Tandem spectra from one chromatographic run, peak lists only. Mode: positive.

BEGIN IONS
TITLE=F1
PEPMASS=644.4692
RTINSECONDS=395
133.086 999
151.113 248
177.112 429
182.136 218
221.139 257
279.246 270
283.180 221
283.264 199
326.327 246
354.242 145
359.085 194
373.064 134
422.820 314
423.802 150
450.807 197
459.287 156
507.813 278
508.771 240
547.338 205
556.746 175
561.429 139
582.339 164
599.843 257
607.775 246
608.400 161
626.987 188
627.482 287
628.469 325
END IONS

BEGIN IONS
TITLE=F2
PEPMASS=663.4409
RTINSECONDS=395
87.044 949
89.055 733
133.089 408
278.215 433
348.851 516
364.214 408
377.155 533
382.916 999
417.274 725
469.741 566
480.251 275
517.288 525
524.779 458
539.795 741
542.863 733
548.305 550
579.051 275
598.170 516
613.561 366
634.012 283
635.310 433
641.881 824
653.534 283
653.825 216
654.079 216
656.069 216
656.552 267
661.617 566
END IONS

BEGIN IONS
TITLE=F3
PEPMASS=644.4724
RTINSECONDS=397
89.041 687
107.066 928
195.122 731
221.135 517
255.226 598
259.070 669
284.919 580
308.908 999
317.172 526
323.202 633
325.148 678
350.838 856
352.865 830
397.171 758
403.393 660
493.241 473
532.772 464
543.743 714
550.452 642
554.251 830
557.317 446
562.775 437
579.964 633
611.074 482
619.817 696
627.452 437
627.563 669
642.471 704
END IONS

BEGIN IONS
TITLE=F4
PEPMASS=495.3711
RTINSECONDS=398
85.101 534
117.092 763
133.083 935
153.064 598
170.195 534
177.113 999
201.041 445
220.133 547
221.128 611
227.147 617
233.065 630
239.146 382
257.236 331
265.910 369
283.184 503
286.990 382
301.276 859
302.282 534
327.214 363
341.273 452
368.873 745
372.347 261
397.000 465
404.864 369
415.272 305
446.177 694
458.818 445
490.982 655
END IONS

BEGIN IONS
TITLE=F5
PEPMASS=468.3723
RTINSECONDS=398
89.060 63
117.095 55
133.086 178
166.098 52
177.113 50
178.115 76
213.230 68
233.138 53
239.097 87
239.165 45
257.254 70
277.153 84
283.176 100
301.272 142
345.294 51
350.860 64
380.886 50
385.294 44
402.392 50
409.818 67
428.832 85
432.220 48
433.987 48
450.823 48
451.362 999
452.366 319
453.369 51
459.237 51
END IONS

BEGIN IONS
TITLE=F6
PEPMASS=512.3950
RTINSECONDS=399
117.090 698
130.041 421
141.066 789
185.113 646
203.108 706
255.229 436
275.075 736
285.101 503
327.206 421
333.213 503
377.166 473
383.180 466
386.839 533
397.908 781
419.162 586
448.890 683
456.822 849
462.487 909
472.950 428
489.482 713
491.325 458
495.385 834
496.366 638
497.398 578
499.005 999
504.118 781
507.504 706
508.514 766
END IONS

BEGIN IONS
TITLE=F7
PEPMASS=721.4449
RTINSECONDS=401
161.126 443
191.103 502
196.088 562
227.201 346
245.078 545
284.263 632
322.208 540
326.817 389
376.676 383
395.275 427
423.780 535
453.274 486
459.150 367
459.328 675
466.822 502
512.773 400
522.301 659
523.321 497
563.736 389
589.865 351
602.683 621
612.457 394
622.667 475
654.364 394
655.361 438
702.057 459
709.559 427
717.512 999
END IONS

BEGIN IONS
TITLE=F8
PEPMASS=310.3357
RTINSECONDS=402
133.094 938
175.125 999
213.918 877
240.107 765
253.241 581
255.136 836
260.911 602
269.196 439
270.161 234
290.905 449
299.903 336
END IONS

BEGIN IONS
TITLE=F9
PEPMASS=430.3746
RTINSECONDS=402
133.079 67
158.964 55
226.960 68
231.037 62
285.244 85
309.087 45
311.294 999
312.295 169
314.149 79
314.835 46
332.125 61
385.179 42
387.230 59
396.179 52
397.160 64
402.292 46
411.161 61
415.194 57
422.008 46
428.371 54
END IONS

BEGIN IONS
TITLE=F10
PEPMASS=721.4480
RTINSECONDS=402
133.086 999
147.115 462
184.989 351
221.062 441
223.140 420
255.229 572
281.244 647
289.190 351
309.195 469
310.090 916
337.102 427
403.275 661
411.375 537
481.708 448
488.267 489
512.757 455
521.310 379
539.840 654
572.722 441
574.077 606
586.303 510
593.082 517
678.362 379
679.481 448
704.386 579
717.930 627
719.386 496
719.480 530
END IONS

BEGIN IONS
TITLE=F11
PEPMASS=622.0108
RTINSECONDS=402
89.060 206
133.082 160
177.113 151
226.157 164
229.921 215
242.991 151
247.936 209
289.936 235
290.939 222
314.143 202
331.955 226
391.969 275
394.980 167
415.981 218
445.899 167
448.245 209
449.179 226
517.749 178
539.957 200
540.010 324
567.415 160
568.117 160
569.538 202
594.710 167
598.341 162
602.020 160
619.443 999
620.444 338
END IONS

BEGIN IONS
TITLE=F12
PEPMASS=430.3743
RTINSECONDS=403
111.045 54
207.003 65
311.294 999
312.299 229
332.851 65
356.195 81
END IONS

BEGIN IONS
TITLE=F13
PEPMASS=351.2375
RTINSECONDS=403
248.948 155
270.144 534
271.968 172
274.898 655
294.147 646
326.664 508
331.311 706
339.883 999
END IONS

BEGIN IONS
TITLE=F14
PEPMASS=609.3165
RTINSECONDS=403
95.086 593
103.107 481
133.085 681
145.110 531
163.108 406
213.112 518
227.198 849
244.060 337
251.077 474
283.254 344
306.342 543
369.374 999
374.300 418
384.847 424
385.167 319
428.362 424
435.869 506
449.813 512
530.300 600
531.379 606
531.410 350
544.646 631
584.571 768
587.029 287
592.321 356
595.433 443
606.380 418
607.325 706
END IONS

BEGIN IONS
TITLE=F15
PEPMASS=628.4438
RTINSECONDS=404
89.053 62
103.073 94
133.085 76
177.119 55
184.074 87
209.034 55
213.124 70
227.201 999
228.198 331
242.057 76
253.006 101
271.225 53
320.876 56
323.166 76
327.304 53
373.176 63
390.854 71
421.293 88
437.227 66
446.166 116
457.044 61
493.035 55
554.738 72
560.760 61
570.437 62
571.816 63
612.519 59
625.923 54
END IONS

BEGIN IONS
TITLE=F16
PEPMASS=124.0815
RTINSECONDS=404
123.966 126
124.042 181
124.085 999
124.170 43
124.375 64
END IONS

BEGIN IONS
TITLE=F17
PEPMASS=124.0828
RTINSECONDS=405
123.055 157
123.097 118
123.965 152
124.085 999
END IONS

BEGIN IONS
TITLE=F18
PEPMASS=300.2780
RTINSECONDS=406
111.114 299
225.037 458
263.068 327
293.178 392
298.342 999
END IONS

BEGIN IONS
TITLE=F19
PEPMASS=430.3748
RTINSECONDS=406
175.148 290
285.245 332
293.178 262
299.186 179
302.910 207
311.296 999
312.300 438
313.185 159
317.003 304
328.289 50
329.203 106
341.228 173
345.267 204
368.758 56
374.211 173
382.722 112
383.654 50
383.788 89
385.181 257
409.011 226
410.275 223
422.835 195
428.287 106
END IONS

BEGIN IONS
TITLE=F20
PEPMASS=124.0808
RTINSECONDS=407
115.009 999
END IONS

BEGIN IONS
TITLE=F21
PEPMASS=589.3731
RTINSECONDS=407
191.808 182
235.174 701
242.062 884
255.230 298
270.873 327
275.184 644
275.910 797
277.218 961
278.863 711
314.336 970
330.891 817
339.138 999
397.171 384
415.158 403
455.740 653
481.990 663
515.261 740
523.181 721
528.422 557
530.766 269
563.989 845
566.933 663
569.768 423
587.256 461
587.808 836
END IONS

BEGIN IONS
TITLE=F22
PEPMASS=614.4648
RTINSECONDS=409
117.090 231
133.088 195
173.047 147
205.146 277
211.064 147
232.111 209
236.152 190
249.013 250
309.280 173
347.163 183
358.853 166
415.272 185
429.223 156
433.239 217
443.733 306
444.274 171
445.664 190
489.191 161
499.322 238
512.123 320
516.330 274
530.979 147
539.413 147
546.840 171
552.768 200
567.775 161
597.524 128
614.472 999
END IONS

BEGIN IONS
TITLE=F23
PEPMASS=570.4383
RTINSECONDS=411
171.088 556
254.932 372
289.197 273
302.282 260
332.374 363
344.184 300
350.895 260
371.221 627
371.291 408
376.810 426
384.860 287
408.350 318
429.219 300
446.836 291
456.810 305
464.982 403
476.850 390
477.223 318
495.400 430
512.309 264
519.472 282
520.270 609
530.188 350
535.475 529
548.719 390
550.110 529
551.755 354
570.446 999
END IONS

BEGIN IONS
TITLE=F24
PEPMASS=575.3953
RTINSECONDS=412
133.084 655
323.249 747
324.889 336
365.278 218
368.223 588
369.873 504
375.217 756
380.818 562
393.259 731
394.197 882
396.360 663
406.207 646
417.223 319
433.260 478
435.237 478
437.375 151
451.308 470
462.857 403
467.555 151
473.326 546
474.847 865
485.781 747
493.832 999
512.794 319
550.786 613
554.999 445
571.497 218
572.980 739
END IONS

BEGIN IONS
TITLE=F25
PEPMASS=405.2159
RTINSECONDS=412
89.056 118
207.030 170
209.192 41
221.229 102
244.904 122
273.186 124
323.086 214
325.275 999
326.274 90
333.151 63
352.794 140
365.190 115
385.181 113
394.229 72
403.278 146
END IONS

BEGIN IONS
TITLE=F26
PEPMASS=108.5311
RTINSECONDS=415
96.008 767
98.513 967
99.511 999
END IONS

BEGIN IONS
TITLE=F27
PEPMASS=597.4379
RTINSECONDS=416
132.073 251
170.095 140
177.121 258
183.105 350
221.130 217
221.167 295
255.233 999
261.103 129
271.259 265
283.172 280
311.295 188
315.288 498
316.293 188
317.211 243
349.259 420
416.881 155
445.350 387
450.833 232
455.168 288
459.193 203
473.285 103
476.250 343
482.827 181
549.350 192
552.363 133
553.382 380
563.184 347
563.792 273
END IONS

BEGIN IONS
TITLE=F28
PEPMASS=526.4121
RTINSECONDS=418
89.056 44
133.088 166
135.082 43
178.116 50
195.016 42
271.193 44
271.269 158
276.076 77
317.205 65
321.929 48
327.197 92
331.204 45
343.851 57
387.251 48
436.748 48
465.216 48
466.236 82
467.196 55
467.834 58
471.237 61
509.340 46
509.404 999
510.403 231
510.486 53
523.143 96
524.194 55
524.293 73
524.344 50
END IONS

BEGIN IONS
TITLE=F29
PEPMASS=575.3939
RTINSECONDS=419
118.938 132
149.051 999
151.076 581
151.114 595
192.945 191
199.093 132
255.924 147
305.143 198
312.162 610
312.842 566
321.856 132
337.104 500
392.942 522
396.967 581
403.266 779
411.236 132
428.836 455
433.298 500
437.844 941
465.209 668
471.192 411
480.333 749
500.773 264
515.255 566
525.278 581
546.328 162
555.450 558
573.398 845
END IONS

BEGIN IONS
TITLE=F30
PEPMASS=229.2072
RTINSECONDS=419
101.995 373
109.125 999
117.089 806
166.037 217
173.149 867
END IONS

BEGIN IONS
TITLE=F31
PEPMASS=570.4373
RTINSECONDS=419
89.061 481
118.093 644
133.083 585
221.139 688
276.920 311
277.057 340
360.245 400
371.223 755
419.848 429
455.705 659
466.228 622
493.331 385
505.408 370
510.246 481
539.990 585
542.582 895
553.443 777
553.617 178
554.439 999
565.040 126
567.388 355
568.344 518
END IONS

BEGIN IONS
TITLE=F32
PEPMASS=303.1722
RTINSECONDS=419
175.080 999
223.917 878
260.131 812
267.166 280
268.174 569
285.179 700
285.942 709
286.183 933
287.200 737
END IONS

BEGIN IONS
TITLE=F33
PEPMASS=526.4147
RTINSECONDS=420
133.080 340
193.899 312
200.890 296
228.155 284
257.996 344
271.194 264
296.237 252
297.220 308
319.856 260
321.124 300
321.940 320
327.209 296
336.979 296
401.243 284
403.216 268
410.825 440
413.037 316
436.897 284
445.286 324
455.284 300
465.221 999
466.216 675
467.201 368
470.835 412
471.307 208
483.239 304
484.199 300
510.408 364
END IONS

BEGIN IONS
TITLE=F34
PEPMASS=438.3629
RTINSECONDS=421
213.915 231
238.810 58
239.142 347
239.175 305
256.909 171
269.179 186
271.267 165
311.378 116
324.875 131
359.157 247
379.273 67
385.952 292
410.851 137
421.349 999
422.347 161
424.910 55
428.272 137
END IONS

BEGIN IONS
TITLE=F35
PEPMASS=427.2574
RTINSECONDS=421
89.053 49
101.059 131
133.084 74
151.098 186
156.964 69
186.993 114
197.132 93
226.895 134
251.091 124
276.126 120
286.277 140
288.908 103
299.125 94
313.881 153
318.237 116
321.850 97
324.322 104
333.226 49
338.911 144
347.313 999
348.319 240
349.312 169
368.872 51
371.172 81
402.218 97
418.872 121
425.283 220
END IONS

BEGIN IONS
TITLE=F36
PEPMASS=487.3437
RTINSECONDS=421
143.001 136
160.114 197
225.159 598
250.862 409
258.113 583
259.041 477
283.193 575
294.208 605
295.218 454
313.269 848
320.340 166
320.904 545
335.214 779
365.843 779
367.368 371
391.327 916
392.352 537
398.845 537
409.196 303
419.189 446
443.254 553
447.172 515
453.277 492
464.761 530
476.995 507
485.105 999
485.144 500
485.339 484
END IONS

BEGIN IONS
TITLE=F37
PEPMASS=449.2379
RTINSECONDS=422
129.055 224
188.151 139
369.296 999
370.308 218
371.263 89
380.892 274
402.930 159
410.312 41
415.367 41
430.954 222
END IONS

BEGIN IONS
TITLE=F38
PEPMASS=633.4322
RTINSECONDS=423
170.095 644
175.098 624
177.111 776
277.142 999
280.099 808
295.157 664
313.316 677
339.415 841
344.798 585
358.301 552
416.222 519
423.115 743
425.341 545
429.281 526
452.788 769
495.209 644
505.810 572
537.987 533
540.263 828
551.707 526
555.784 631
596.777 539
614.757 500
625.313 545
630.554 592
630.705 624
631.422 506
631.461 500
END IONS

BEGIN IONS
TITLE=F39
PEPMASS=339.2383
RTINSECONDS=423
171.978 484
247.082 523
289.152 799
294.827 269
311.223 576
321.209 730
322.961 615
323.221 415
330.677 753
331.412 999
336.905 584
337.101 753
337.274 492
END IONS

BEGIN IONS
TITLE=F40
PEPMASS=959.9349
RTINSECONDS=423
174.975 663
300.815 884
309.282 592
311.290 619
320.914 645
347.226 654
427.281 495
467.008 583
500.756 964
509.217 531
540.814 451
590.763 636
610.802 477
619.735 901
655.262 911
747.554 504
791.589 583
806.424 477
846.010 787
874.401 911
886.597 531
898.747 999
899.571 407
939.039 575
939.590 460
956.995 380
957.656 451
957.976 433
END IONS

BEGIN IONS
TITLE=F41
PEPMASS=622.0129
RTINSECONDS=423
89.062 623
117.090 719
133.085 767
144.074 999
204.973 609
221.118 643
225.931 561
241.156 472
243.941 493
248.914 500
269.932 616
278.894 527
285.127 589
308.930 540
310.343 527
311.296 883
323.288 486
339.239 513
340.253 513
350.852 513
404.227 897
487.216 849
488.723 486
495.275 582
537.288 493
558.018 808
566.737 486
619.435 595
END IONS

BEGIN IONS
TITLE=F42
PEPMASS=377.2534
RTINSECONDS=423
127.072 999
231.067 439
255.137 669
255.232 799
270.902 809
313.105 560
319.223 969
336.876 889
END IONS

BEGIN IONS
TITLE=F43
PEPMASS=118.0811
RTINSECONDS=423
118.086 999
118.162 17
END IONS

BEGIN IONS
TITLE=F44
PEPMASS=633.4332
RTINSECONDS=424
133.085 744
144.083 771
163.122 473
265.266 727
284.258 491
287.913 421
332.848 648
365.267 473
367.027 561
371.223 744
377.270 639
378.264 587
467.203 631
474.788 473
476.806 508
493.254 491
498.384 797
515.241 622
549.759 552
567.877 788
589.275 412
597.435 692
599.117 631
614.719 464
623.294 500
630.426 596
630.506 973
631.760 999
END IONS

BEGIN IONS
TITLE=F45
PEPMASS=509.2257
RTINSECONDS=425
110.067 424
110.094 429
133.088 489
159.000 369
203.070 429
207.057 338
245.048 384
251.167 389
253.183 464
269.175 853
271.184 999
289.209 903
303.218 399
308.181 333
315.227 888
331.307 409
373.151 313
377.261 298
387.229 298
399.860 374
403.239 293
404.274 661
429.421 278
437.015 384
443.292 333
447.299 444
447.387 379
507.491 908
END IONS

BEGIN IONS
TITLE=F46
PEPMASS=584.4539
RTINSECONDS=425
89.057 405
122.060 589
131.107 443
133.084 383
177.110 734
178.124 356
187.075 432
211.212 443
227.126 480
249.167 399
255.231 999
257.254 383
278.146 535
283.270 443
287.158 459
301.266 432
312.299 378
346.306 389
376.915 372
408.360 410
444.832 783
515.260 918
539.449 508
545.847 378
550.787 464
564.075 410
567.452 869
582.460 383
END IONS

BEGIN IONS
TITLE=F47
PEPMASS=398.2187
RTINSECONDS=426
149.024 999
150.026 649
171.028 536
208.075 463
224.079 344
233.111 220
240.114 412
268.088 446
291.142 497
312.872 355
314.143 209
337.138 282
369.187 243
382.170 338
396.161 237
END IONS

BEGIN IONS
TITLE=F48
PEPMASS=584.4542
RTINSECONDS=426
89.059 386
227.087 492
232.829 344
243.098 544
267.121 481
283.268 999
301.273 814
309.274 317
331.169 439
337.106 344
345.292 534
359.876 428
361.027 312
407.328 312
418.859 444
432.286 375
451.362 544
452.387 407
495.288 433
518.313 396
538.766 354
550.805 375
567.449 899
568.462 386
571.248 470
581.271 312
581.365 370
582.398 529
END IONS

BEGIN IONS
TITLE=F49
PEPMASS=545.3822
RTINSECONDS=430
169.119 370
205.053 778
246.905 662
252.910 353
272.874 232
285.293 342
290.120 414
291.136 243
293.185 342
311.190 999
330.206 353
334.949 425
360.856 541
370.877 420
413.300 265
413.809 480
414.951 502
416.974 513
417.243 281
431.326 392
432.798 232
494.759 414
508.000 513
509.010 331
542.375 916
543.354 298
543.406 254
543.879 574
END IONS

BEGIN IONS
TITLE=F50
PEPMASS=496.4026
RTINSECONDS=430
95.050 215
219.160 271
227.125 227
255.232 327
256.231 153
257.244 996
258.243 168
258.266 141
271.257 245
299.196 215
301.275 307
319.101 274
319.162 203
345.292 348
353.281 250
364.317 186
365.312 195
368.154 206
383.165 168
414.345 277
422.353 168
479.394 999
480.386 286
480.846 221
481.399 141
484.664 230
493.290 304
494.025 192
END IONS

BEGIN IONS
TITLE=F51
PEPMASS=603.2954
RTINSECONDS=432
195.058 347
219.104 484
240.899 837
244.127 304
267.173 664
271.073 558
271.190 316
295.106 254
309.280 490
310.142 254
313.882 546
323.147 745
327.242 416
341.961 484
371.211 354
395.303 304
419.291 260
427.314 335
483.364 999
484.369 794
489.497 236
523.352 385
523.424 310
563.369 323
576.787 248
586.218 422
590.637 260
600.332 366
END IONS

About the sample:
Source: Homo sapiens
MS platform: maXis
Material: facial skin swab
Extract: ethanol-water 1:1
Method: C18 reverse phase, ESI positive, maXis
Clinical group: healthy
Dataset: Shiseido skin samples
Tags: skin, beauty products
